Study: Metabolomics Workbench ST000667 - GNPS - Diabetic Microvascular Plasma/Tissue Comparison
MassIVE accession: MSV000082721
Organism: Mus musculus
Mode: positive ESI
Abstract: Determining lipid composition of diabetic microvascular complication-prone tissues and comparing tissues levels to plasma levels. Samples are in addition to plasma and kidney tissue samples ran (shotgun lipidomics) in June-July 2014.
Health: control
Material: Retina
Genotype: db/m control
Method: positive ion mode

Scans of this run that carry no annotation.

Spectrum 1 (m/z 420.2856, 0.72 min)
strong (>30%): 252.1678 336.2267 420.2838
medium (5-30%): 223.1338 318.2239 375.2424 403.2760
weak (<5%): 57.0734 119.0834 151.0870 195.1140 222.1364 307.1821 325.0425 402.2875

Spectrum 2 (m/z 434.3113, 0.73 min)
strong (>30%): 434.3127
medium (5-30%): 59.0628 119.0854 120.0890 374.2446 417.2175
weak (<5%): 107.0855 108.0878 121.0932 129.0542 135.0802 136.0839 137.0862 282.1390 283.1424 376.2572 399.1899 416.2167

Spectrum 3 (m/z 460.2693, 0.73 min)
strong (>30%): 119.0867 415.2116 460.2680
medium (5-30%): 135.0798 281.1429
weak (<5%): 105.0695 107.0849 120.9744 129.0492 203.1054 295.1279 323.1388 392.2636 402.2748 431.1965 443.2006

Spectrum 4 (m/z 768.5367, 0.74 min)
strong (>30%): 376.2592 393.2858
medium (5-30%): 453.1656 454.1701 751.5115 768.5322

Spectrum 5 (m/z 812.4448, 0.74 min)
strong (>30%): 376.2618 398.2413 420.2858
medium (5-30%): 336.2307 393.2889 404.2946 414.2155 420.3227 421.3138 437.3140 627.5311 812.4348
weak (<5%): 436.3242 454.1795 617.9950 795.5236 795.5414

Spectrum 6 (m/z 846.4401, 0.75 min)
strong (>30%): 415.2106 432.2383
medium (5-30%): 119.0853 281.1368 846.4384
weak (<5%): 135.0803 430.2095 431.2182

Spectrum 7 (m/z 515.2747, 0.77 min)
strong (>30%): 416.2123 515.2742
medium (5-30%): 59.0635 100.1136 101.1150 119.0848 135.0832 195.0351 415.2047 498.2679
weak (<5%): 171.1030 230.2441 452.8958 453.1467 454.9134

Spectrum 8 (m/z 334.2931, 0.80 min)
strong (>30%): 334.2942
medium (5-30%): 242.2473 286.2740
weak (<5%): 58.0698 88.0771 132.1012 136.1207 150.0629 151.0647 197.1244 204.1126 253.2019 257.1839 260.1899 267.2419 292.2007 298.2617 299.2022 316.2848

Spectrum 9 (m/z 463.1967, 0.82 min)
strong (>30%): 59.0643 430.1058 463.2007
medium (5-30%): 294.9003 298.9518 358.8874 376.2643 380.9553 446.3325 446.3531

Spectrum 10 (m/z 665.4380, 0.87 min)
strong (>30%): 665.4354
medium (5-30%): 478.3209 563.3701 581.3788 647.4260
weak (<5%): 274.2671 274.2782 396.2363 404.2282 406.2256 413.2703 423.2552 434.2524 462.2775 462.2954 471.1193 478.3433 479.3096 489.3088 497.3173 507.3035 563.1850 591.3536 663.3102

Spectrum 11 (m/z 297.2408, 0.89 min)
strong (>30%): 279.2325 281.0515
medium (5-30%): 59.0630 116.9677 123.1168 137.1342 149.0195 150.0234 183.1403 194.9623 279.1791
weak (<5%): 95.0888 96.0117 107.0851 125.0971 233.2229

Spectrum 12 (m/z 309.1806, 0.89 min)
strong (>30%): 309.1829
medium (5-30%): 273.1885 273.2607
weak (<5%): 189.0080 291.2250
